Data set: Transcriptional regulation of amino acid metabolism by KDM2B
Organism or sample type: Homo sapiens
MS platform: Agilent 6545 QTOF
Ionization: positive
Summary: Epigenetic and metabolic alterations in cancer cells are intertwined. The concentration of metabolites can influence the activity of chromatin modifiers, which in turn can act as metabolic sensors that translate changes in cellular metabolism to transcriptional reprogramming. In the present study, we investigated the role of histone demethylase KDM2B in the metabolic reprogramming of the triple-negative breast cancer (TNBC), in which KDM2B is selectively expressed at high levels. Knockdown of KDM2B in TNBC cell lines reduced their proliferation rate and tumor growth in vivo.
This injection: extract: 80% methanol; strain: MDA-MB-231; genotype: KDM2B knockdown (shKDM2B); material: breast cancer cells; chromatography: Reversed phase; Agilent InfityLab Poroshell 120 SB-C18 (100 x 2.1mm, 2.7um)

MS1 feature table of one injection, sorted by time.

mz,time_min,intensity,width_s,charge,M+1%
173.0917,1.54,1.9e5,3,-,-
213.1590,1.54,1.6e5,23,-,-
615.9703,1.54,1.6e5,13,-,-
245.0760,1.55,3.4e5,4,-,-
267.0581,1.55,3.2e5,3,-,-
322.1056,1.55,2.6e5,4,-,-
612.0705,1.55,2.2e5,4,-,-
95.0162,1.55,2.0e5,5,-,-
129.0544,1.55,1.9e5,16,-,-
260.1959,1.55,1.8e5,6,-,-
226.1042,1.56,1.3e6,3,-,-
233.1123,1.56,6.8e5,4,-,-
164.0914,1.56,5.2e5,22,-,-
590.0897,1.56,3.8e5,6,1,23
134.0806,1.56,3.2e5,3,-,-
230.1126,1.56,3.1e5,6,-,-
139.0863,1.56,2.2e5,12,-,-
149.0958,1.56,2.0e5,10,-,-
309.1109,1.56,1.8e5,3,-,-
132.9580,1.57,8.3e5,13,-,-
190.9920,1.57,6.9e5,4,-,-
135.0803,1.57,3.0e5,7,-,-
220.0082,1.57,3.0e5,3,-,-
282.0081,1.57,2.6e5,3,-,-
298.0244,1.57,2.2e5,3,-,-
151.0750,1.57,2.0e5,21,-,-
192.1590,1.57,2.0e5,6,-,-
409.3847,1.57,1.8e5,15,1,39
172.9765,1.57,1.6e5,10,-,-
235.1643,1.58,1.2e6,3,1,12
374.0416,1.58,8.1e5,10,1,12
257.1461,1.58,3.1e5,3,-,-
301.1100,1.58,2.7e5,3,-,-
218.0102,1.58,2.1e5,3,-,-
396.0226,1.58,1.7e5,4,-,-
360.0827,1.59,5.6e5,4,-,-
339.1047,1.59,3.2e5,4,-,-
249.0289,1.59,1.6e5,5,-,-
708.0775,1.61,1.3e6,3,-,-
419.3152,1.61,1.3e6,37,-,-
395.4054,1.61,1.0e6,104,-,-
415.4248,1.61,8.7e5,121,-,-
686.5980,1.61,8.0e5,2,-,-
386.0460,1.61,7.3e5,3,-,-
306.1652,1.61,6.7e5,3,-,-
178.0859,1.61,5.3e5,6,-,-
172.1520,1.61,4.7e5,18,-,-
219.1332,1.61,4.0e5,4,-,-
227.0421,1.61,3.3e5,3,-,-
199.1797,1.61,3.1e5,44,-,-
358.3570,1.61,1.8e5,92,-,-
109.1013,1.61,1.6e5,58,-,-
148.0963,1.62,1.2e6,3,-,-
359.5204,1.62,4.6e5,3,-,-
762.0920,1.62,3.1e5,3,-,-
359.0171,1.62,3.0e5,3,-,-
351.5347,1.62,2.6e5,3,-,-
95.0857,1.62,2.2e5,38,-,-
696.1412,1.62,1.8e5,3,-,-
300.1196,1.62,1.6e5,3,-,-
412.4323,1.62,1.6e5,18,-,-
139.0499,1.63,1.2e6,4,-,-
228.0972,1.63,7.1e5,3,-,-
158.1174,1.63,5.0e5,3,-,-
113.0345,1.63,1.8e5,3,-,-
346.0454,1.64,1.2e6,7,-,-
993.1799,1.64,5.8e5,3,1,46
190.1071,1.64,4.3e5,5,-,-
376.0382,1.64,3.2e5,10,-,-
512.5593,1.64,2.6e5,3,-,-
416.4159,1.64,2.4e5,40,-,-
115.0755,1.64,2.3e5,6,-,-
671.1480,1.65,4.5e5,3,-,-
946.7277,1.65,3.6e5,3,2,61
322.0699,1.65,3.4e5,5,-,-
269.2833,1.65,2.2e5,135,-,-
304.1133,1.65,2.0e5,5,-,-
153.0907,1.65,1.8e5,6,-,-
735.1195,1.65,1.6e5,6,-,-
162.0216,1.66,8.7e5,4,-,-
645.1476,1.66,8.4e5,5,1,27
357.3536,1.66,6.5e5,114,-,-
647.1657,1.66,6.1e5,4,-,-
354.0952,1.66,5.8e5,7,-,-
245.0585,1.66,4.4e5,4,-,-
396.4084,1.66,3.7e5,33,-,-
274.1039,1.66,3.3e5,4,-,-
444.4586,1.66,3.2e5,138,-,-
321.0856,1.66,3.2e5,5,-,-
1086.7907,1.66,3.0e5,3,2,71
97.7303,1.66,2.1e5,7,-,-
975.1682,1.66,1.8e5,3,1,75
491.1563,1.66,1.7e5,5,-,-
669.0916,1.67,6.6e5,5,1,21
1075.8017,1.67,4.9e5,3,2,115
173.0908,1.67,2.9e5,3,-,-
356.0743,1.67,2.6e5,7,-,-
945.2411,1.67,2.5e5,4,-,-
933.7494,1.67,2.4e5,4,-,-
540.1613,1.67,2.2e5,3,-,-
387.3647,1.67,1.9e5,222,-,-
867.9982,1.67,1.7e5,6,-,-
205.0638,1.69,4.5e5,4,-,-
247.1396,1.69,3.6e5,4,-,-
361.0010,1.69,3.4e5,7,-,-
191.1455,1.69,3.1e5,49,-,-
87.0808,1.69,2.3e5,12,-,-
408.0155,1.69,2.3e5,6,-,-
391.2830,1.69,2.1e5,14,-,-
198.0369,1.70,1.0e6,5,-,-
134.0444,1.70,1.0e6,3,-,-
668.0855,1.70,3.9e5,5,-,-
508.1710,1.70,3.1e5,4,-,-
653.1256,1.70,2.7e5,5,-,-
393.0283,1.70,2.6e5,7,-,-
815.0841,1.70,2.3e5,7,-,-
194.1173,1.70,2.3e5,7,-,-
392.0415,1.70,2.2e5,3,-,-
451.0333,1.70,2.0e5,4,-,-
222.9894,1.70,1.8e5,4,-,-
395.1217,1.70,1.8e5,3,-,-
221.0585,1.70,1.7e5,3,-,-
251.0687,1.71,1.4e6,5,-,-
221.9816,1.71,1.2e6,6,-,-
190.9632,1.71,1.2e6,5,-,-
158.0443,1.71,7.5e5,5,-,-
659.1372,1.71,4.9e5,7,-,-
362.0103,1.71,4.9e5,7,-,-
113.0209,1.71,4.7e5,5,-,-
233.9813,1.71,4.3e5,4,-,-
420.3185,1.71,4.1e5,42,-,-
254.5891,1.71,2.7e5,3,-,-
650.9442,1.71,2.6e5,4,-,-
235.1686,1.71,2.0e5,23,-,-
101.0034,1.72,6.3e5,4,-,-
379.1272,1.72,5.0e5,4,-,-
473.1356,1.72,4.8e5,3,-,-
207.9658,1.72,4.4e5,8,-,-
412.1374,1.72,3.0e5,3,-,-
91.0392,1.72,2.9e5,8,-,-
231.0965,1.72,2.7e5,6,-,-
189.9555,1.72,2.0e5,6,-,-
193.0014,1.72,1.9e5,4,-,-
396.9779,1.72,1.7e5,3,-,-
81.0175,1.73,1.3e6,7,-,-
80.0250,1.73,5.0e5,5,-,-
157.0348,1.73,3.7e5,3,-,-
282.1189,1.74,3.2e5,3,-,-
241.0788,1.75,7.8e5,4,1,10
169.0349,1.75,7.2e5,4,-,-
194.0218,1.75,5.3e5,3,-,-
368.1479,1.75,4.0e5,3,1,17
302.1204,1.75,2.9e5,5,-,-
365.1119,1.75,2.8e5,4,-,-
286.1388,1.75,2.1e5,4,-,-
141.0906,1.77,1.8e5,31,-,-
203.0518,1.77,1.7e5,7,-,-
529.9838,1.78,2.9e5,17,1,16
196.1803,1.78,2.6e5,6,-,-
264.1546,1.78,2.0e5,6,-,-
615.9704,1.78,1.6e5,13,-,-
233.1120,1.79,3.3e5,4,-,-
450.2363,1.79,1.7e5,3,-,-
155.1061,1.79,1.6e5,14,-,-
508.0022,1.80,1.4e6,22,1,12
236.9972,1.80,9.5e5,6,-,-
247.1281,1.80,8.4e5,4,-,-
250.0368,1.80,6.1e5,8,1,9
189.1226,1.80,5.8e5,5,-,-
201.0861,1.80,5.3e5,5,-,-
157.0127,1.80,4.9e5,5,-,-
322.1055,1.80,2.8e5,5,1,15
366.0954,1.80,2.5e5,5,-,-
464.3719,1.80,2.3e5,14,-,-
422.0344,1.80,1.9e5,12,-,-
147.0284,1.81,1.1e6,4,-,-
407.0419,1.81,6.5e5,5,1,14
405.2079,1.81,5.6e5,4,1,21
160.1438,1.81,4.4e5,5,-,-
111.0076,1.81,4.0e5,3,-,-
230.9891,1.81,3.1e5,5,-,-
224.6139,1.81,2.4e5,3,-,-
139.0023,1.82,1.0e6,6,-,-
291.9504,1.82,6.3e5,6,-,-
292.9587,1.82,4.0e5,6,-,-
119.0855,1.82,3.9e5,33,-,-
344.0905,1.82,3.5e5,5,1,20
276.9856,1.82,2.3e5,6,-,-
509.1537,1.82,2.1e5,5,1,28
282.9296,1.82,2.0e5,6,-,-
255.0802,1.82,1.8e5,5,-,-
437.9718,1.82,1.8e5,5,-,-
238.0909,1.82,1.8e5,4,-,-
155.0811,1.83,6.9e5,3,-,-
118.9789,1.83,3.8e5,33,-,-
125.0706,1.83,2.6e5,3,-,-
245.0757,1.83,2.1e5,6,-,-
87.0443,1.83,1.8e5,4,-,-
249.0898,1.85,1.2e6,3,-,-
180.0860,1.85,5.4e5,15,-,-
